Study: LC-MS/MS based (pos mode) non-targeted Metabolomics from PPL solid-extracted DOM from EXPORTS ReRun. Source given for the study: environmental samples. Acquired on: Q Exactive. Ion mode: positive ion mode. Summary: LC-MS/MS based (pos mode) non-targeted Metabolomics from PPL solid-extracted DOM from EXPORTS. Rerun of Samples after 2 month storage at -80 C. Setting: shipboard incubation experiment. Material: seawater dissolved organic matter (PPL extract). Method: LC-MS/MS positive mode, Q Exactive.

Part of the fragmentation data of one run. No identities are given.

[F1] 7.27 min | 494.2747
(57.0706,106);
(61.9544,20);
(74.0970,1000);
(108.9824,16);
(218.0392,123);
(303.3351,24);
(474.7901,17)

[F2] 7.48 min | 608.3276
(57.0705,113);
(74.0970,1000);
(83.0826,27);
(102.9062,25);
(254.1721,25);
(282.3437,26);
(298.1619,30);
(303.3329,33)

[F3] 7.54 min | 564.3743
(57.0706,120);
(74.0970,1000);
(303.3264,29);
(564.3805,145)

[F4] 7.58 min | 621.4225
(57.0705,41);
(60.0928,32);
(74.0970,1000);
(75.1004,44);
(88.0860,31);
(116.0567,29);
(147.1857,86);
(162.8941,34);
(183.1623,479);
(185.1593,109);
(390.3831,34)

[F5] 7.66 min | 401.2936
(55.0549,25);
(74.0970,1000);
(83.0859,32);
(105.0701,34);
(121.0653,35);
(147.1858,50);
(161.0589,28);
(161.0963,30);
(183.1623,103);
(195.1168,35);
(223.0929,28);
(281.1525,53);
(309.1849,32);
(341.1728,32);
(345.9951,33);
(383.1820,35)

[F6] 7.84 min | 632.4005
(57.0704,179);
(74.0970,1000);
(138.0661,41);
(303.3282,54)

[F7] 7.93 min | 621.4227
(71.9425,26);
(74.0970,1000);
(75.1003,33);
(90.9014,24);
(101.9723,29);
(147.1856,74);
(183.1623,419);
(185.1591,94);
(498.3902,27);
(513.4129,27)

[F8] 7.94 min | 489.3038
(57.0706,57);
(74.0970,414);
(75.1003,83);
(187.1120,63);
(218.0726,323);
(296.9151,50);
(303.3343,78);
(489.3048,1000)

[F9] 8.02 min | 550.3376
(57.0705,121);
(74.0970,1000);
(131.1768,28);
(147.0729,28);
(271.2046,27);
(303.3273,49);
(406.2982,25);
(456.5110,26);
(484.5543,27)

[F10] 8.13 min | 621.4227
(57.0705,43);
(59.9923,25);
(74.0970,1000);
(83.0858,26);
(85.9866,27);
(103.9611,24);
(147.1856,63);
(172.8418,29);
(183.1622,393);
(185.1593,74);
(230.9098,28);
(303.3294,51);
(383.4457,29);
(621.4138,66)

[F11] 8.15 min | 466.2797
(57.0706,102);
(74.0970,1000);
(303.3282,48);
(466.2857,38)

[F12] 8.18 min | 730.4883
(68.0248,29);
(74.0970,1000);
(147.1856,113);
(183.1622,762);
(185.1596,130);
(208.0974,28);
(218.0948,141);
(218.1206,50);
(263.2727,30);
(292.2256,32);
(299.0415,25);
(303.3316,40);
(316.0808,23)

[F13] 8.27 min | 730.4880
(74.0971,1000);
(147.1854,127);
(183.1624,697);
(185.1590,132);
(292.2277,38);
(303.3248,32);
(537.7770,27)

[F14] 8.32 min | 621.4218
(57.0705,35);
(69.0449,29);
(74.0971,1000);
(147.1855,82);
(174.2000,24);
(183.1624,347);
(185.1596,98);
(217.1528,212);
(303.3112,27);
(303.3431,39);
(482.1292,26);
(621.4179,558)

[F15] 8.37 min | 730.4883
(57.0708,30);
(74.0970,1000);
(142.1322,29);
(147.1860,112);
(183.1623,804);
(185.1594,147);
(255.0781,26);
(292.2303,41);
(403.2882,27);
(545.5208,27);
(567.8036,29);
(662.1759,30)

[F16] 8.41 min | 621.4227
(57.0706,33);
(74.0971,1000);
(80.9834,28);
(81.8732,25);
(136.9818,28);
(147.1856,89);
(183.1622,432);
(185.1596,88);
(218.1470,190);
(303.3337,40);
(323.8239,31);
(407.9567,27);
(582.2319,27);
(621.4177,110)

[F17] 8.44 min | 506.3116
(57.0705,107);
(74.0971,1000);
(117.0965,35);
(121.0719,31);
(186.8885,34);
(217.8144,208);
(217.8400,53);
(238.0343,36);
(303.3174,48);
(343.8485,35)

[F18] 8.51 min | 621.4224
(57.0706,32);
(74.0970,1000);
(147.1859,76);
(183.1623,413);
(185.1591,113);
(218.1346,111);
(218.1597,53);
(301.7817,20);
(303.3366,37);
(535.0609,25);
(621.4162,44)

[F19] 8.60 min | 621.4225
(74.0971,1000);
(75.1004,35);
(75.9712,25);
(79.1044,22);
(146.9651,28);
(147.1853,80);
(183.1623,531);
(185.1593,150);
(214.8295,30);
(218.1254,92);
(218.1524,81)

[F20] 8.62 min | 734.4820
(57.0706,55);
(74.0970,1000);
(147.1856,119);
(183.1619,311);
(185.1593,320);
(222.9493,70);
(222.9705,69);
(381.8975,49);
(390.0207,49)

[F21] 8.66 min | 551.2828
(74.0970,487);
(75.1005,49);
(135.8875,43);
(142.0726,60);
(217.1516,452);
(303.3435,97);
(551.2823,1000)

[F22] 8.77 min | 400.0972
(57.0706,122);
(74.0970,1000);
(168.1931,22);
(226.8712,24);
(388.6685,28)

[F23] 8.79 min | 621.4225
(57.0706,38);
(74.0970,1000);
(106.0634,29);
(111.0549,26);
(147.1854,83);
(183.1620,476);
(185.1593,118);
(217.9052,47);
(217.9309,164);
(303.3164,58);
(303.3531,29)

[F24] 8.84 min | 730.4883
(68.0255,34);
(74.0970,1000);
(147.1855,131);
(183.1622,824);
(184.1648,35);
(185.1594,121);
(220.1507,118);
(292.2275,40)

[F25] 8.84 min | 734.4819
(51.0288,65);
(60.9741,53);
(63.9359,57);
(74.0970,1000);
(147.1852,140);
(183.1618,369);
(185.1598,290);
(219.8559,254);
(283.3038,57);
(342.0248,74);
(531.1019,68)

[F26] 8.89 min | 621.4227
(57.0706,26);
(60.9052,26);
(66.9612,24);
(74.0970,1000);
(75.1000,34);
(79.1136,23);
(83.0513,28);
(147.1852,104);
(178.0942,26);
(183.1622,408);
(185.1592,109);
(243.1374,31);
(366.0312,28);
(517.3162,29)

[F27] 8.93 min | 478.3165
(57.0705,112);
(74.0970,1000);
(108.0459,28);
(196.1666,30);
(221.1078,105)

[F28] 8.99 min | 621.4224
(57.0703,27);
(59.0230,29);
(74.0970,1000);
(147.1851,89);
(181.1543,34);
(183.1624,384);
(185.1594,141)

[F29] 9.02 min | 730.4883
(74.0970,1000);
(147.1859,122);
(165.0651,29);
(179.0828,28);
(183.1622,750);
(185.1596,157);
(292.2261,44);
(294.2231,33);
(506.9185,25)

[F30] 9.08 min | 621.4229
(74.0970,1000);
(75.1001,31);
(105.0105,26);
(147.1851,105);
(183.1624,473);
(185.1593,143)
